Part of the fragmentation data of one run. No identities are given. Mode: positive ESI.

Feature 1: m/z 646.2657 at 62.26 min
238.235 (I=10), 267.256 (I=12), 313.352 (I=10), 363.414 (I=10)
364.342 (I=14), 407.298 (I=10), 441.435 (I=13), 520.076 (I=14)
588.548 (I=11), 590.422 (I=15), 610.747 (I=11), 627.626 (I=95)
628.611 (I=100), 629.592 (I=54)

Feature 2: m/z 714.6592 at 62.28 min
184.093 (I=14), 413.408 (I=9), 433.412 (I=89), 435.461 (I=100)
441.506 (I=7), 455.399 (I=9), 573.543 (I=92), 651.626 (I=23)
658.203 (I=17), 671.674 (I=7), 679.445 (I=14), 682.712 (I=8)
696.626 (I=60), 697.590 (I=63)

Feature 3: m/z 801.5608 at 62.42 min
184.075 (I=26), 219.177 (I=100), 269.304 (I=3), 270.318 (I=11)
312.692 (I=3), 324.331 (I=4), 334.666 (I=3), 505.053 (I=9)
741.223 (I=3), 771.385 (I=3)

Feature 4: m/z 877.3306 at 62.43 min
110.922 (I=4), 149.121 (I=3), 216.190 (I=4), 273.804 (I=4)
409.102 (I=4), 463.160 (I=4), 601.524 (I=4), 709.327 (I=59)
736.777 (I=4), 765.391 (I=100), 820.389 (I=4), 821.453 (I=76)
837.086 (I=4)

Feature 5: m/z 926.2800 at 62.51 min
282.020 (I=33), 283.297 (I=51), 312.254 (I=69), 320.290 (I=37)
431.232 (I=51), 642.437 (I=29), 676.209 (I=31), 684.786 (I=39)
720.724 (I=56), 801.252 (I=28), 864.894 (I=46), 891.453 (I=100)
907.963 (I=74), 909.215 (I=78)

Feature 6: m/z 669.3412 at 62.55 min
283.291 (I=11), 295.250 (I=90), 311.327 (I=13), 340.033 (I=32)
340.967 (I=11), 357.128 (I=9), 544.655 (I=9), 545.495 (I=11)
624.396 (I=18), 639.354 (I=37), 640.411 (I=43), 650.777 (I=11)
651.638 (I=32), 652.385 (I=100)

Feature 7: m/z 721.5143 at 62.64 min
184.075 (I=100), 185.079 (I=14), 307.266 (I=20), 308.270 (I=21)

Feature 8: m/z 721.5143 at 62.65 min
184.028 (I=100), 184.935 (I=14), 307.278 (I=78), 308.248 (I=63)
397.292 (I=28), 405.285 (I=18), 578.509 (I=9), 597.562 (I=24)
661.483 (I=17), 663.295 (I=21), 665.423 (I=17), 703.096 (I=20)
703.740 (I=33), 704.646 (I=12)

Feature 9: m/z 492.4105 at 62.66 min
228.237 (I=10), 282.280 (I=19), 446.793 (I=8), 447.405 (I=100)

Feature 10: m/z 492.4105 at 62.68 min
228.195 (I=13), 282.275 (I=18), 446.256 (I=4), 447.362 (I=100)
447.971 (I=3), 474.556 (I=10)

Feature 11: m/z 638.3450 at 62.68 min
337.028 (I=3), 393.090 (I=8), 394.094 (I=7), 525.183 (I=8)
526.189 (I=28), 581.248 (I=14), 582.251 (I=100)

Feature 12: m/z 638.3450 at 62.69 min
283.337 (I=4), 526.280 (I=4), 581.296 (I=18), 582.349 (I=100)
620.802 (I=13), 621.516 (I=17)

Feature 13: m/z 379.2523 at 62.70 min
191.057 (I=5), 193.073 (I=10), 209.068 (I=6), 243.126 (I=16)
259.121 (I=42), 261.136 (I=62), 275.116 (I=7), 277.132 (I=19)
311.189 (I=54), 327.184 (I=10), 329.200 (I=100), 379.252 (I=45)

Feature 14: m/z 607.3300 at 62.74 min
241.048 (I=5), 272.192 (I=6), 279.087 (I=15), 280.125 (I=14)
297.135 (I=5), 298.113 (I=6), 323.317 (I=5), 335.189 (I=9)
336.189 (I=17), 337.199 (I=12), 494.254 (I=13), 495.275 (I=18)
550.339 (I=16), 551.348 (I=100)

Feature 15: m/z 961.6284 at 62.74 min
104.072 (I=9), 118.088 (I=4), 219.178 (I=3), 314.308 (I=70)
315.311 (I=100), 316.315 (I=6), 395.266 (I=5), 636.833 (I=3)
961.638 (I=7)

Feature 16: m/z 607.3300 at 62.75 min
241.094 (I=6), 272.235 (I=6), 279.154 (I=15), 280.144 (I=16)
297.180 (I=6), 298.160 (I=6), 323.341 (I=5), 335.210 (I=10)
336.222 (I=15), 337.212 (I=9), 494.324 (I=12), 495.332 (I=17)
550.471 (I=19), 551.419 (I=100)

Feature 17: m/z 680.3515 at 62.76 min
181.028 (I=7), 219.176 (I=9), 256.113 (I=4), 283.112 (I=3)
283.148 (I=4), 294.165 (I=8), 313.123 (I=4), 326.191 (I=6)
369.186 (I=46), 433.158 (I=13), 568.228 (I=4), 624.291 (I=28)
651.328 (I=3), 680.354 (I=100)

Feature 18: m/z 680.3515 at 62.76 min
219.132 (I=15), 248.172 (I=5), 265.105 (I=3), 294.093 (I=15)
369.172 (I=57), 418.175 (I=3), 433.156 (I=57), 474.271 (I=10)
539.236 (I=5), 595.335 (I=25), 624.318 (I=100), 651.359 (I=58)
662.484 (I=6)

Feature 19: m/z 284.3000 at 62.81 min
102.117 (I=5), 151.107 (I=3), 154.188 (I=3), 158.162 (I=13)
164.166 (I=5), 247.306 (I=5), 248.255 (I=36), 249.253 (I=41)
256.272 (I=9), 266.267 (I=59), 267.261 (I=100)

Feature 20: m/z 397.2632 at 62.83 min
205.171 (I=22), 209.239 (I=18), 215.267 (I=20), 223.172 (I=57)
229.250 (I=28), 257.254 (I=53), 265.289 (I=16), 271.241 (I=53)
299.282 (I=47), 313.277 (I=32), 325.319 (I=31), 327.315 (I=45)
343.399 (I=21), 379.388 (I=100)

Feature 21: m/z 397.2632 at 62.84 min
149.088 (I=45), 153.143 (I=27), 163.118 (I=25), 173.219 (I=24)
215.260 (I=51), 223.100 (I=76), 243.208 (I=39), 257.263 (I=38)
261.301 (I=33), 271.307 (I=63), 299.318 (I=68), 313.346 (I=47)
361.411 (I=24), 379.377 (I=100)

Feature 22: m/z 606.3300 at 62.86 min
223.054 (I=8), 241.065 (I=5), 279.117 (I=51), 280.121 (I=32)
297.128 (I=10), 298.132 (I=6), 335.180 (I=6), 336.183 (I=8)
343.089 (I=5), 344.093 (I=4), 361.100 (I=4), 494.199 (I=7)
550.262 (I=6), 606.326 (I=100)

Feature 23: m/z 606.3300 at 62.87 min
223.029 (I=17), 241.075 (I=26), 271.204 (I=32), 272.217 (I=41)
279.124 (I=86), 280.094 (I=33), 297.105 (I=33), 298.111 (I=15)
335.162 (I=84), 336.177 (I=89), 493.217 (I=39), 494.216 (I=37)
549.343 (I=46), 550.296 (I=100)

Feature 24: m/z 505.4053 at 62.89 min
235.160 (I=6), 253.209 (I=7), 277.284 (I=4), 281.202 (I=4)
283.111 (I=5), 405.480 (I=4), 407.467 (I=4), 431.484 (I=4)
433.477 (I=11), 449.442 (I=11), 451.472 (I=4), 474.305 (I=6)
487.438 (I=100), 488.468 (I=35)

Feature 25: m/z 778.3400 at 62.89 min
111.003 (I=5), 132.881 (I=5), 165.092 (I=10), 171.961 (I=5)
184.075 (I=100), 311.296 (I=6), 361.103 (I=12), 387.290 (I=9)
415.317 (I=5), 446.510 (I=5), 495.258 (I=8), 595.807 (I=5)
721.405 (I=6), 722.401 (I=10)

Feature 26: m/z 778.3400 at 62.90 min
361.085 (I=22), 364.337 (I=16), 387.390 (I=15), 390.362 (I=14)
392.297 (I=15), 425.479 (I=14), 426.307 (I=21), 637.606 (I=69)
721.469 (I=100), 722.442 (I=85), 743.710 (I=23), 759.847 (I=19)
760.746 (I=40), 761.592 (I=60)

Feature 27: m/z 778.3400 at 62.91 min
184.140 (I=19), 361.241 (I=27), 364.261 (I=20), 390.337 (I=35)
392.297 (I=25), 426.276 (I=15), 637.671 (I=89), 665.417 (I=13)
721.517 (I=100), 722.507 (I=100), 743.693 (I=28), 759.825 (I=26)
760.764 (I=59), 761.503 (I=53)

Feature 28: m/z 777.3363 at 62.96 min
353.232 (I=4), 361.119 (I=8), 390.338 (I=7), 391.383 (I=5)
392.325 (I=4), 425.385 (I=6), 664.594 (I=7), 721.512 (I=40)
758.637 (I=4), 759.411 (I=12), 760.363 (I=100)

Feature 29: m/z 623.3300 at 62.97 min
117.011 (I=100), 147.022 (I=15), 159.022 (I=9), 165.033 (I=17)
211.054 (I=8), 215.085 (I=14), 323.180 (I=13), 331.090 (I=15)
353.191 (I=28), 361.100 (I=49), 371.202 (I=13), 387.153 (I=24)
417.163 (I=88), 623.327 (I=23)

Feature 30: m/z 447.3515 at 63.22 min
85.102 (I=24), 99.085 (I=15), 141.063 (I=70), 149.027 (I=7)
289.081 (I=100), 307.151 (I=31)

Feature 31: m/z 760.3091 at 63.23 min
184.075 (I=50), 185.079 (I=6), 314.309 (I=90), 508.026 (I=3)
760.310 (I=100)

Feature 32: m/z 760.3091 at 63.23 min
184.049 (I=100), 185.041 (I=18), 186.099 (I=4), 268.276 (I=8)
314.334 (I=94), 315.333 (I=4), 476.144 (I=4), 508.066 (I=32)
520.056 (I=7), 521.143 (I=5)

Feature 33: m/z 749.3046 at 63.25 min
184.075 (I=100), 185.079 (I=15), 186.079 (I=8)

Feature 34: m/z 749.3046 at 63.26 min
184.124 (I=56), 364.323 (I=100), 365.271 (I=87), 385.311 (I=50)
386.356 (I=44), 389.375 (I=22), 390.344 (I=48), 391.297 (I=42)
409.495 (I=32), 435.463 (I=33), 690.713 (I=17), 693.424 (I=15)
730.595 (I=30), 731.628 (I=85)

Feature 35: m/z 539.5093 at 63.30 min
254.251 (I=15), 255.254 (I=19), 281.299 (I=21), 282.282 (I=69)
283.285 (I=100), 284.288 (I=47), 299.309 (I=38), 300.312 (I=53)
301.316 (I=21), 302.062 (I=12), 311.316 (I=21), 328.345 (I=11)
418.037 (I=12), 483.213 (I=24)

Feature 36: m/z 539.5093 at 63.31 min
281.308 (I=12), 282.303 (I=18), 283.282 (I=5), 299.301 (I=4)
300.315 (I=5), 310.321 (I=4), 520.711 (I=7), 521.547 (I=100)
522.329 (I=10)

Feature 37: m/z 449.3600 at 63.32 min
85.102 (I=8), 99.068 (I=6), 141.081 (I=18), 142.159 (I=14)
289.258 (I=6), 290.190 (I=21), 291.179 (I=20), 307.257 (I=4)
308.259 (I=7), 309.291 (I=11), 413.488 (I=20), 430.513 (I=6)
431.475 (I=100), 432.432 (I=6)

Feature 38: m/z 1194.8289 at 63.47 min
563.294 (I=24), 619.378 (I=27), 675.456 (I=44), 729.271 (I=80)
731.479 (I=59), 785.287 (I=100), 787.575 (I=10), 840.021 (I=5)
841.341 (I=96), 843.554 (I=11), 896.896 (I=12), 897.532 (I=37)
899.671 (I=12), 953.617 (I=11)

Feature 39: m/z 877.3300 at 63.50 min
311.224 (I=3), 577.549 (I=9), 578.586 (I=7), 748.552 (I=5)
821.533 (I=70), 859.333 (I=100), 860.449 (I=14)

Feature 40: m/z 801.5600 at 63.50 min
100.078 (I=4), 116.969 (I=5), 151.844 (I=4), 184.075 (I=47)
195.038 (I=18), 219.176 (I=100), 242.182 (I=4), 270.317 (I=24)
338.351 (I=6), 365.096 (I=3), 479.049 (I=3), 505.050 (I=9)
635.637 (I=3), 675.670 (I=4)

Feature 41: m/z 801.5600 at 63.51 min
184.087 (I=3), 203.119 (I=8), 219.180 (I=100), 560.314 (I=3)
728.423 (I=9), 782.697 (I=5), 783.955 (I=15), 784.607 (I=24)

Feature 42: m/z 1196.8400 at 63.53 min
219.176 (I=64), 220.180 (I=34), 563.233 (I=68), 564.236 (I=100)
565.240 (I=48), 619.296 (I=34), 620.299 (I=69), 621.303 (I=31)
675.359 (I=33), 676.363 (I=66), 677.365 (I=48), 732.425 (I=86)
733.429 (I=63), 845.556 (I=32)

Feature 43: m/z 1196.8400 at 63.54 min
676.466 (I=45), 729.398 (I=38), 730.376 (I=80), 731.416 (I=70)
732.529 (I=54), 733.531 (I=39), 785.596 (I=63), 786.503 (I=100)
787.466 (I=64), 841.738 (I=49), 842.596 (I=97), 843.503 (I=62)
898.635 (I=48), 899.571 (I=37)

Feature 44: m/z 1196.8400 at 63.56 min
676.425 (I=44), 729.287 (I=48), 730.340 (I=80), 731.402 (I=69)
732.471 (I=59), 733.485 (I=38), 785.559 (I=60), 786.460 (I=100)
787.400 (I=78), 841.690 (I=47), 842.496 (I=94), 843.412 (I=67)
898.604 (I=46), 899.540 (I=41)

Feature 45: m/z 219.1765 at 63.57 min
135.056 (I=11), 137.137 (I=5), 141.037 (I=100), 143.097 (I=10)
149.168 (I=23), 163.142 (I=55), 173.218 (I=11), 203.153 (I=94)

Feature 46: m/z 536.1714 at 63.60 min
149.046 (I=46), 167.057 (I=23), 221.087 (I=8), 223.066 (I=10)
239.097 (I=8), 254.251 (I=13), 271.277 (I=6), 280.267 (I=6)
281.054 (I=41), 299.065 (I=100), 308.298 (I=14), 344.980 (I=23)
359.032 (I=16), 415.041 (I=43)

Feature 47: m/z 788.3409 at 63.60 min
184.075 (I=54), 185.079 (I=4), 270.318 (I=100), 324.330 (I=19)
342.340 (I=11), 477.019 (I=8), 788.341 (I=48)

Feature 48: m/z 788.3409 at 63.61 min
184.016 (I=51), 185.009 (I=8), 268.309 (I=4), 270.290 (I=100)
314.292 (I=5), 324.329 (I=32), 342.390 (I=10), 508.071 (I=4)
603.604 (I=5), 647.523 (I=3), 731.328 (I=17), 732.336 (I=13)
769.765 (I=3), 770.712 (I=5)

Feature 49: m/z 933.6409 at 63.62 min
106.920 (I=12), 192.807 (I=11), 213.830 (I=12), 357.222 (I=13)
367.026 (I=12), 369.184 (I=22), 437.525 (I=14), 524.328 (I=13)
642.847 (I=14), 738.339 (I=12), 793.421 (I=12), 821.462 (I=22)
875.438 (I=16), 877.514 (I=100)

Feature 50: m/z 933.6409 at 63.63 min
369.301 (I=6), 518.217 (I=8), 727.593 (I=5), 821.690 (I=5)
877.623 (I=100), 879.828 (I=4), 915.851 (I=6)

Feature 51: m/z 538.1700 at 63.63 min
149.046 (I=17), 167.057 (I=7), 254.250 (I=19), 271.277 (I=7)
281.054 (I=7), 281.298 (I=23), 282.282 (I=100), 283.051 (I=7)
299.065 (I=18), 299.309 (I=39), 300.065 (I=10), 301.062 (I=18)
310.314 (I=18), 417.039 (I=12)

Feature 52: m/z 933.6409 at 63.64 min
369.241 (I=4), 518.353 (I=4), 821.774 (I=4), 877.626 (I=100)
915.841 (I=6)

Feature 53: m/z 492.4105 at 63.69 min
228.221 (I=14), 282.304 (I=27), 447.394 (I=100), 474.522 (I=12)

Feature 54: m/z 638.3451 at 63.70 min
269.250 (I=6), 283.267 (I=5), 337.027 (I=4), 393.091 (I=10)
394.094 (I=8), 525.184 (I=9), 526.188 (I=28), 581.249 (I=13)
582.252 (I=100)

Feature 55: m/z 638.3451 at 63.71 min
526.264 (I=4), 581.282 (I=18), 582.310 (I=100), 583.122 (I=5)
619.589 (I=4), 620.789 (I=9), 621.464 (I=18)

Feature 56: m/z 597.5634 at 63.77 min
219.199 (I=7), 310.344 (I=6), 311.367 (I=15), 312.387 (I=6)
313.355 (I=12), 327.293 (I=9), 387.291 (I=7), 507.672 (I=9)
525.659 (I=12), 537.535 (I=5), 541.426 (I=31), 561.660 (I=15)
579.629 (I=100), 580.637 (I=40)

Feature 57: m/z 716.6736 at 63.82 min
184.078 (I=30), 385.112 (I=3), 435.427 (I=100), 510.597 (I=4)
575.569 (I=72), 609.384 (I=31), 627.401 (I=9), 639.357 (I=7)
660.430 (I=3), 669.340 (I=6), 698.715 (I=18), 699.540 (I=12)

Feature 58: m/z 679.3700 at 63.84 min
184.074 (I=9), 305.252 (I=30), 309.323 (I=5), 310.278 (I=5)
322.061 (I=59), 323.302 (I=100), 371.079 (I=5), 423.403 (I=3)
607.466 (I=9), 622.734 (I=4), 623.549 (I=18), 660.673 (I=11)
661.732 (I=73), 662.422 (I=92)

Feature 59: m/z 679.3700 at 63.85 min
184.135 (I=7), 305.326 (I=20), 322.003 (I=45), 323.341 (I=100)
451.424 (I=4), 507.542 (I=3), 607.663 (I=4), 623.506 (I=11)
660.587 (I=10), 661.701 (I=57), 662.528 (I=75)

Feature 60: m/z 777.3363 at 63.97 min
311.188 (I=5), 386.389 (I=7), 387.289 (I=5), 388.244 (I=6)
390.388 (I=14), 391.395 (I=18), 392.374 (I=12), 423.458 (I=6)
635.565 (I=13), 636.625 (I=33), 664.558 (I=16), 758.750 (I=10)
759.690 (I=31), 760.370 (I=100)

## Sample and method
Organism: Mus musculus
MS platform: LTQ Orbitrap Velos
Preparation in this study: Lipid extraction from about 2x10^5 dendritic cells; LC-MS in positive ion mode on an LTQ Orbitrap Velos.
Treatment: untreated
Material: dendritic cells
Method: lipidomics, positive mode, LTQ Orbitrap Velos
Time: 0 h
Data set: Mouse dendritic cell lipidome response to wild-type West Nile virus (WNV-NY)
